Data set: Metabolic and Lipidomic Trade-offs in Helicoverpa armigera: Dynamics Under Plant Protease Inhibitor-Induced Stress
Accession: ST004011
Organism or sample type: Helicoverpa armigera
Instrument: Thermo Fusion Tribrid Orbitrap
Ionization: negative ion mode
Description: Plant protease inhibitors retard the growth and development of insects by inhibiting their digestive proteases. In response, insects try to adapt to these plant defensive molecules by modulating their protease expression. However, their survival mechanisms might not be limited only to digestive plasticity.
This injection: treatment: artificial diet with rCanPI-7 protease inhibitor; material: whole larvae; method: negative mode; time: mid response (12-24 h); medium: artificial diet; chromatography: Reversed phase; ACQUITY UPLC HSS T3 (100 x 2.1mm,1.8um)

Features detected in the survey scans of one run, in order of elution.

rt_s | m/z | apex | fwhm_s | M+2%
103 | 714.2655 | 2.2e4 | 21 | -
103 | 637.4331 | 2.1e4 | 18 | -
103 | 692.2742 | 2.0e4 | 19 | -
103 | 588.2441 | 1.9e4 | 18 | -
103 | 635.4180 | 1.8e4 | 12 | -
103 | 566.2502 | 1.7e4 | 12 | -
103 | 594.3073 | 1.6e4 | 14 | -
103 | 1063.5280 | 1.4e4 | 19 | -
103 | 591.4646 | 1.3e4 | 7 | -
103 | 278.2211 | 1.3e4 | 11 | -
103 | 808.4235 | 1.3e4 | 11 | -
103 | 760.2620 | 1.1e4 | 14 | -
103 | 608.2855 | 9.9e3 | 21 | -
105 | 353.2010 | 6.9e4 | 14 | -
105 | 562.2911 | 5.0e4 | 18 | -
105 | 562.3432 | 3.9e4 | 18 | -
105 | 331.2050 | 3.9e4 | 11 | -
105 | 520.2901 | 3.4e4 | 14 | -
105 | 1127.5569 | 3.1e4 | 14 | 32
105 | 474.2963 | 3.0e4 | 16 | -
105 | 277.2176 | 2.9e4 | 30 | -
105 | 295.2362 | 2.4e4 | 14 | -
105 | 520.3061 | 1.4e4 | 16 | -
105 | 1055.4779 | 1.4e4 | 16 | -
105 | 620.2746 | 1.4e4 | 18 | -
105 | 579.2857 | 1.2e4 | 12 | -
105 | 1033.4906 | 1.1e4 | 14 | -
105 | 1175.4792 | 1.1e4 | 18 | -
105 | 1123.4661 | 1.0e4 | 21 | -
107 | 588.2569 | 5.8e4 | 25 | -
107 | 502.2947 | 5.6e4 | 16 | -
107 | 408.3123 | 4.2e4 | 11 | -
107 | 1039.5038 | 4.2e4 | 19 | 16
107 | 400.2708 | 3.7e4 | 7 | -
107 | 474.2321 | 3.4e4 | 14 | -
107 | 1092.5424 | 3.3e4 | 16 | -
107 | 378.2502 | 3.2e4 | 12 | -
107 | 629.3338 | 2.8e4 | 18 | -
107 | 766.2789 | 2.7e4 | 25 | -
107 | 1041.5457 | 2.6e4 | 18 | -
107 | 627.4317 | 2.5e4 | 11 | -
107 | 620.1933 | 2.2e4 | 19 | -
107 | 832.5729 | 1.8e4 | 9 | -
107 | 609.4384 | 1.6e4 | 7 | -
107 | 333.2022 | 1.4e4 | 9 | -
107 | 594.2237 | 1.4e4 | 21 | -
107 | 576.2957 | 1.3e4 | 23 | -
107 | 629.5014 | 1.3e4 | 16 | -
107 | 703.3354 | 1.3e4 | 14 | -
107 | 602.2069 | 9.2e3 | 25 | -
109 | 558.2254 | 7.5e4 | 21 | -
109 | 631.5171 | 5.6e4 | 7 | -
109 | 520.2929 | 4.0e4 | 19 | -
109 | 611.4907 | 3.1e4 | 7 | -
109 | 645.3057 | 2.8e4 | 19 | -
109 | 812.5085 | 2.0e4 | 11 | -
109 | 520.2993 | 1.9e4 | 11 | -
109 | 580.2885 | 1.8e4 | 16 | -
109 | 880.5483 | 1.7e4 | 9 | -
109 | 657.3307 | 1.4e4 | 19 | -
109 | 468.2728 | 1.2e4 | 7 | -
109 | 482.2530 | 1.1e4 | 14 | -
109 | 572.2302 | 9.7e3 | 23 | -
109 | 858.5131 | 9.1e3 | 11 | -
109 | 295.2408 | 8.9e3 | 25 | -
110 | 383.2421 | 9.3e4 | 14 | -
110 | 424.2472 | 7.7e4 | 19 | -
110 | 524.2995 | 5.7e4 | 16 | -
110 | 830.5324 | 4.7e4 | 9 | -
110 | 397.2270 | 4.2e4 | 14 | -
110 | 679.2298 | 3.2e4 | 28 | -
110 | 532.2225 | 2.8e4 | 23 | -
110 | 453.3228 | 2.8e4 | 16 | -
110 | 605.2250 | 2.3e4 | 19 | -
110 | 451.2301 | 2.1e4 | 12 | -
110 | 418.2562 | 2.0e4 | 7 | -
110 | 574.1885 | 2.0e4 | 18 | -
110 | 619.1865 | 1.9e4 | 21 | -
110 | 982.5447 | 1.9e4 | 9 | -
110 | 483.3338 | 1.8e4 | 27 | -
110 | 415.1802 | 1.8e4 | 9 | -
110 | 312.9714 | 1.8e4 | 9 | -
110 | 876.5371 | 1.6e4 | 7 | -
110 | 314.9686 | 1.5e4 | 12 | -
110 | 880.4954 | 1.3e4 | 9 | -
110 | 941.5669 | 1.3e4 | 9 | -
110 | 283.2282 | 1.3e4 | 32 | -
110 | 872.5789 | 1.3e4 | 9 | -
110 | 834.2671 | 1.2e4 | 25 | -
110 | 622.1943 | 1.2e4 | 27 | -
110 | 1101.4756 | 1.1e4 | 19 | -
110 | 583.2896 | 1.0e4 | 19 | -
110 | 282.2078 | 1.0e4 | 21 | -
110 | 639.4488 | 9.6e3 | 18 | -
112 | 698.2915 | 5.8e4 | 25 | -
112 | 462.2636 | 5.3e4 | 16 | -
112 | 672.2095 | 3.7e4 | 27 | -
112 | 520.2477 | 3.3e4 | 25 | -
112 | 421.2275 | 2.8e4 | 16 | -
112 | 473.2658 | 2.6e4 | 14 | -
112 | 441.2533 | 2.3e4 | 16 | -
112 | 852.5138 | 1.2e4 | 11 | -
112 | 559.2419 | 1.1e4 | 21 | -
112 | 988.4929 | 9.2e3 | 16 | -
114 | 575.2611 | 3.4e4 | 18 | -
114 | 694.2003 | 2.6e4 | 26 | -
114 | 762.1878 | 1.8e4 | 25 | -
114 | 391.2376 | 1.6e4 | 9 | -
114 | 882.1885 | 9.7e3 | 16 | -
114 | 415.3184 | 9.3e3 | 11 | -
116 | 423.2483 | 8.0e4 | 12 | -
116 | 746.2138 | 4.5e4 | 21 | -
116 | 491.2355 | 2.7e4 | 12 | -
116 | 600.2093 | 2.6e4 | 30 | -
116 | 814.2015 | 2.4e4 | 20 | -
116 | 740.1971 | 2.4e4 | 32 | -
116 | 493.2578 | 1.6e4 | 25 | -
116 | 407.2573 | 1.4e4 | 28 | -
116 | 578.2275 | 1.3e4 | 34 | -
116 | 668.1976 | 1.3e4 | 30 | -
116 | 643.2486 | 1.1e4 | 18 | -
116 | 680.2314 | 9.7e3 | 11 | -
116 | 627.2292 | 9.4e3 | 18 | -
116 | 830.1753 | 9.1e3 | 20 | -
116 | 736.1849 | 8.9e3 | 14 | -
117 | 678.2261 | 8.9e4 | 30 | -
117 | 271.2282 | 5.6e4 | 21 | -
117 | 393.2765 | 3.2e4 | 12 | -
117 | 562.2829 | 3.2e4 | 28 | -
117 | 435.2484 | 1.8e4 | 12 | -
117 | 402.2419 | 1.6e4 | 12 | -
117 | 365.1890 | 1.6e4 | 18 | -
117 | 433.2815 | 1.6e4 | 16 | -
117 | 808.1847 | 1.4e4 | 32 | -
117 | 356.2584 | 1.2e4 | 12 | -
117 | 612.2433 | 1.1e4 | 27 | -
117 | 590.3112 | 9.7e3 | 16 | -
117 | 890.5415 | 9.2e3 | 25 | -
117 | 485.2800 | 9.0e3 | 11 | -
119 | 666.0608 | 8.0e4 | 18 | 10
119 | 405.2419 | 4.6e4 | 16 | 38
119 | 378.1509 | 4.2e4 | 28 | -
119 | 548.3001 | 1.5e4 | 23 | -
119 | 860.4689 | 1.4e4 | 21 | -
119 | 967.5806 | 1.1e4 | 11 | -
121 | 591.4641 | 4.7e4 | 11 | -
121 | 341.2700 | 4.3e4 | 14 | -
121 | 437.2914 | 3.7e4 | 12 | -
121 | 674.2911 | 3.2e4 | 14 | -
121 | 391.2858 | 2.9e4 | 12 | -
121 | 621.3056 | 1.9e4 | 18 | -
121 | 742.2787 | 1.7e4 | 12 | -
121 | 478.2942 | 1.3e4 | 12 | -
121 | 528.2866 | 1.3e4 | 11 | -
121 | 424.1564 | 1.3e4 | 12 | -
123 | 559.3132 | 9.2e4 | 14 | 8
123 | 394.1457 | 5.2e4 | 14 | -
123 | 395.1538 | 3.6e4 | 14 | -
123 | 440.1511 | 3.5e4 | 16 | -
123 | 499.1907 | 2.7e4 | 12 | -
123 | 567.1782 | 1.9e4 | 12 | -
123 | 379.1896 | 1.7e4 | 12 | -
123 | 425.1864 | 1.6e4 | 12 | -
123 | 493.1738 | 1.5e4 | 12 | -
123 | 447.1772 | 1.5e4 | 11 | -
123 | 561.1614 | 1.4e4 | 12 | -
123 | 379.2106 | 1.4e4 | 12 | -
123 | 788.5461 | 1.3e4 | 9 | -
123 | 549.2846 | 1.2e4 | 12 | -
123 | 613.4459 | 1.1e4 | 11 | -
123 | 361.1671 | 1.1e4 | 12 | -
123 | 687.3890 | 1.0e4 | 14 | -
123 | 635.1660 | 1.0e4 | 11 | -
123 | 350.1558 | 9.9e3 | 25 | -
123 | 928.4555 | 9.5e3 | 9 | -
123 | 421.1744 | 9.5e3 | 11 | -
123 | 810.2663 | 9.3e3 | 12 | -
125 | 378.9187 | 3.6e4 | 14 | -
125 | 638.3322 | 3.0e4 | 18 | -
125 | 435.3345 | 2.2e4 | 14 | -
125 | 639.2772 | 2.2e4 | 11 | -
125 | 295.2379 | 1.9e4 | 16 | -
125 | 341.2336 | 1.6e4 | 18 | -
125 | 546.2842 | 1.5e4 | 16 | -
125 | 416.2924 | 1.5e4 | 12 | -
125 | 589.4483 | 1.5e4 | 9 | -
125 | 515.2901 | 1.3e4 | 21 | -
125 | 364.2496 | 1.1e4 | 14 | -
125 | 362.9413 | 9.8e3 | 14 | -
125 | 515.1648 | 9.2e3 | 11 | -
126 | 438.1354 | 3.9e4 | 11 | -
126 | 393.1379 | 3.5e4 | 12 | -
126 | 406.2353 | 3.3e4 | 11 | -
126 | 422.1408 | 2.6e4 | 12 | -
126 | 381.2652 | 2.1e4 | 20 | -
126 | 242.9437 | 1.8e4 | 16 | -
126 | 465.3233 | 1.8e4 | 51 | -
126 | 462.8797 | 1.2e4 | 14 | -
128 | 393.1721 | 8.7e4 | 12 | -
128 | 248.9607 | 4.2e4 | 12 | -
128 | 384.9356 | 4.1e4 | 11 | -
128 | 449.2638 | 3.5e4 | 9 | -
128 | 452.9232 | 3.3e4 | 11 | -
128 | 446.9063 | 2.3e4 | 14 | -
128 | 394.8914 | 2.3e4 | 12 | -
128 | 520.9105 | 2.1e4 | 9 | -
128 | 468.8974 | 1.7e4 | 14 | -
128 | 514.8942 | 1.6e4 | 14 | -
128 | 517.2513 | 1.6e4 | 7 | -
128 | 586.2386 | 1.5e4 | 12 | -
128 | 438.2634 | 1.4e4 | 19 | -
128 | 400.9097 | 1.3e4 | 14 | -
128 | 501.2244 | 1.0e4 | 9 | -
128 | 536.8849 | 1.0e4 | 14 | -
128 | 582.8814 | 1.0e4 | 11 | -
128 | 299.2229 | 9.6e3 | 16 | -
130 | 608.3223 | 7.5e4 | 16 | -
130 | 529.2812 | 4.0e4 | 9 | -
130 | 588.3315 | 2.0e4 | 12 | -
130 | 385.1160 | 1.9e4 | 9 | -
130 | 314.2343 | 1.6e4 | 11 | -
132 | 589.3349 | 1.3e4 | 9 | -
133 | 844.5200 | 5.1e4 | 12 | -
133 | 1039.6046 | 2.2e4 | 18 | -
133 | 969.5985 | 1.6e4 | 12 | -
135 | 694.2911 | 6.8e4 | 35 | -
135 | 648.2946 | 6.1e4 | 35 | -
135 | 814.5639 | 4.9e4 | 11 | -
135 | 447.2530 | 4.6e4 | 18 | -
135 | 564.3972 | 3.8e4 | 7 | -
135 | 608.3572 | 2.9e4 | 12 | -
135 | 599.3248 | 2.9e4 | 12 | -
135 | 578.3120 | 2.8e4 | 30 | -
135 | 476.3298 | 2.7e4 | 19 | -
135 | 993.5985 | 2.5e4 | 12 | -
135 | 500.2797 | 2.3e4 | 21 | -
135 | 1073.6397 | 2.2e4 | 11 | -
135 | 858.5656 | 2.2e4 | 11 | -
135 | 564.4046 | 1.9e4 | 28 | -
135 | 1167.6281 | 1.6e4 | 9 | -
135 | 622.2095 | 1.5e4 | 37 | -
135 | 575.1968 | 1.4e4 | 30 | -
135 | 758.2278 | 9.6e3 | 9 | -
137 | 476.3126 | 5.6e4 | 18 | -
137 | 560.3762 | 4.4e4 | 12 | -
137 | 1116.6415 | 4.0e4 | 12 | 24
137 | 602.3219 | 3.2e4 | 14 | -
137 | 613.3404 | 1.6e4 | 26 | -
137 | 561.3620 | 1.5e4 | 16 | -
137 | 652.3479 | 1.3e4 | 7 | -
137 | 677.3920 | 1.3e4 | 21 | -
137 | 563.3349 | 1.3e4 | 12 | -
137 | 636.3528 | 1.2e4 | 18 | -
139 | 477.2999 | 6.6e4 | 19 | -
139 | 479.3834 | 3.1e4 | 23 | -
139 | 473.2096 | 3.1e4 | 23 | -
139 | 576.2051 | 2.7e4 | 32 | -
139 | 477.2479 | 2.6e4 | 21 | -
139 | 594.3446 | 2.5e4 | 12 | -
139 | 572.3116 | 2.3e4 | 11 | -
139 | 802.4734 | 2.3e4 | 12 | -
139 | 632.3524 | 1.6e4 | 23 | -
139 | 606.3424 | 1.4e4 | 14 | -
139 | 649.3250 | 1.3e4 | 23 | -
139 | 1045.6508 | 1.2e4 | 9 | -
139 | 679.3159 | 1.2e4 | 28 | -
139 | 997.5598 | 1.2e4 | 19 | -
139 | 1093.5869 | 1.1e4 | 28 | -
139 | 951.5512 | 1.0e4 | 16 | -
139 | 747.3992 | 9.8e3 | 12 | -
140 | 476.3183 | 4.5e4 | 30 | -
140 | 1074.5942 | 2.4e4 | 21 | -
142 | 568.3247 | 1.2e4 | 19 | -
142 | 476.2003 | 9.4e3 | 28 | -
144 | 1041.6205 | 5.9e4 | 23 | 21
144 | 476.2356 | 2.9e4 | 23 | -
144 | 631.3496 | 2.4e4 | 25 | -
144 | 770.4655 | 2.3e4 | 21 | -
144 | 846.5654 | 1.9e4 | 16 | -
144 | 621.2022 | 1.5e4 | 30 | -
144 | 479.3742 | 1.4e4 | 19 | -
144 | 473.2189 | 1.4e4 | 23 | -
144 | 476.3931 | 1.1e4 | 9 | -
144 | 899.6171 | 1.1e4 | 12 | -
146 | 479.2961 | 8.4e4 | 19 | -
146 | 468.3359 | 8.3e4 | 16 | -
146 | 999.5734 | 4.9e4 | 23 | -
146 | 407.3059 | 4.4e4 | 18 | -
146 | 426.2697 | 2.6e4 | 12 | -
148 | 407.3090 | 7.7e4 | 18 | -
148 | 470.2900 | 6.6e4 | 14 | -
148 | 816.5790 | 3.9e4 | 26 | -
148 | 407.2724 | 3.8e4 | 11 | -
148 | 994.6157 | 3.7e4 | 18 | -
148 | 567.2728 | 3.0e4 | 12 | -
148 | 564.2716 | 2.0e4 | 19 | -
148 | 407.3226 | 1.8e4 | 14 | -
148 | 407.2680 | 1.6e4 | 9 | -
148 | 774.5328 | 1.5e4 | 14 | -
148 | 930.5867 | 1.5e4 | 14 | -
148 | 325.2394 | 1.3e4 | 18 | -
148 | 987.6697 | 1.2e4 | 11 | -
148 | 1126.5761 | 1.2e4 | 26 | -
148 | 1079.5765 | 1.2e4 | 26 | -
148 | 491.2547 | 1.1e4 | 23 | -
148 | 957.5786 | 1.0e4 | 12 | -
148 | 600.3157 | 9.2e3 | 19 | -
148 | 530.3365 | 8.9e3 | 18 | -
149 | 519.3203 | 7.8e4 | 16 | -
149 | 507.2174 | 2.9e4 | 12 | -
149 | 533.3375 | 2.5e4 | 12 | -
149 | 783.5370 | 2.4e4 | 12 | -
149 | 492.3094 | 1.9e4 | 12 | -
149 | 543.3296 | 1.5e4 | 12 | -
149 | 476.3354 | 1.4e4 | 30 | -
149 | 962.5728 | 1.3e4 | 16 | -
149 | 476.3471 | 1.2e4 | 14 | -
149 | 397.2968 | 1.1e4 | 42 | -
149 | 334.2398 | 9.4e3 | 14 | -
151 | 475.2897 | 3.6e4 | 9 | -
151 | 407.3136 | 3.5e4 | 18 | -
151 | 393.2769 | 1.5e4 | 19 | -
151 | 607.2408 | 1.5e4 | 41 | -
151 | 1004.6190 | 1.3e4 | 19 | -
151 | 564.4731 | 1.3e4 | 7 | -
151 | 408.3080 | 1.2e4 | 18 | -
153 | 552.2180 | 3.0e4 | 19 | -
153 | 476.2375 | 2.4e4 | 16 | -
155 | 464.2798 | 5.9e4 | 23 | -
155 | 906.5625 | 4.5e4 | 19 | -
155 | 1125.5725 | 1.5e4 | 28 | -
155 | 537.2519 | 1.4e4 | 21 | -
155 | 564.1942 | 9.7e3 | 12 | -
156 | 606.2376 | 6.1e4 | 41 | -
156 | 1065.6085 | 3.4e4 | 30 | -
156 | 1062.6027 | 1.5e4 | 18 | -
156 | 485.3038 | 1.5e4 | 28 | -
156 | 522.3078 | 1.0e4 | 7 | -
156 | 535.3061 | 9.3e3 | 28 | -
158 | 536.3000 | 3.8e4 | 18 | -
158 | 623.3216 | 3.4e4 | 25 | -
158 | 284.2238 | 2.4e4 | 14 | -
158 | 337.2062 | 2.3e4 | 21 | -
158 | 974.5497 | 1.6e4 | 21 | -
158 | 381.3017 | 1.2e4 | 34 | -
160 | 1131.5890 | 6.5e4 | 27 | 23
160 | 1043.5367 | 3.1e4 | 27 | 19
160 | 1199.5760 | 2.1e4 | 18 | -
160 | 574.2566 | 1.8e4 | 34 | -
160 | 590.2723 | 1.4e4 | 19 | -
160 | 1021.5531 | 1.3e4 | 12 | -
160 | 675.2281 | 1.2e4 | 18 | -
160 | 1053.5726 | 1.2e4 | 23 | -
160 | 1193.5593 | 1.2e4 | 25 | -
160 | 590.2602 | 1.2e4 | 28 | -
160 | 1112.5257 | 1.1e4 | 19 | -
160 | 419.3022 | 9.3e3 | 28 | -
162 | 343.2859 | 6.0e4 | 14 | -
162 | 560.2446 | 3.7e4 | 34 | -
162 | 762.2778 | 3.1e4 | 25 | -
162 | 483.2729 | 2.8e4 | 34 | -
162 | 628.2286 | 2.2e4 | 32 | -
162 | 417.2862 | 1.9e4 | 21 | -
162 | 407.2585 | 1.4e4 | 16 | -
162 | 585.3063 | 1.3e4 | 25 | -
162 | 609.3298 | 1.1e4 | 14 | -
162 | 596.2394 | 1.1e4 | 23 | -
162 | 416.3393 | 9.6e3 | 12 | -
163 | 534.2375 | 3.6e4 | 25 | -
163 | 506.2898 | 3.0e4 | 19 | -
163 | 622.2905 | 2.8e4 | 27 | -
163 | 665.2938 | 1.5e4 | 32 | -
165 | 590.3476 | 3.6e4 | 23 | -
165 | 674.2251 | 3.4e4 | 25 | -
165 | 784.2686 | 1.7e4 | 16 | -
165 | 696.2161 | 1.5e4 | 19 | -
165 | 1111.5232 | 1.4e4 | 18 | -
165 | 561.2575 | 1.4e4 | 21 | -
165 | 752.2782 | 9.1e3 | 18 | -
167 | 395.2920 | 5.3e4 | 18 | -
167 | 690.2778 | 2.4e4 | 21 | -
167 | 365.2313 | 2.3e4 | 18 | -
167 | 716.2811 | 2.1e4 | 23 | -
167 | 758.2657 | 1.5e4 | 18 | -
167 | 614.2601 | 1.1e4 | 27 | -
167 | 664.2267 | 1.0e4 | 12 | -
167 | 485.2621 | 9.5e3 | 18 | -
169 | 768.2945 | 8.3e4 | 21 | 10
169 | 748.2293 | 5.0e4 | 19 | 15
169 | 836.2818 | 4.5e4 | 16 | -
169 | 581.3152 | 4.1e4 | 23 | -
169 | 543.2668 | 3.7e4 | 28 | -
169 | 520.3047 | 3.4e4 | 18 | -
169 | 553.2708 | 2.6e4 | 25 | -
169 | 742.2127 | 2.4e4 | 27 | -
169 | 904.2694 | 2.4e4 | 16 | -
169 | 602.2251 | 2.3e4 | 21 | -
169 | 551.2995 | 2.2e4 | 11 | -
169 | 629.3157 | 2.0e4 | 14 | -
169 | 810.2002 | 1.9e4 | 18 | -
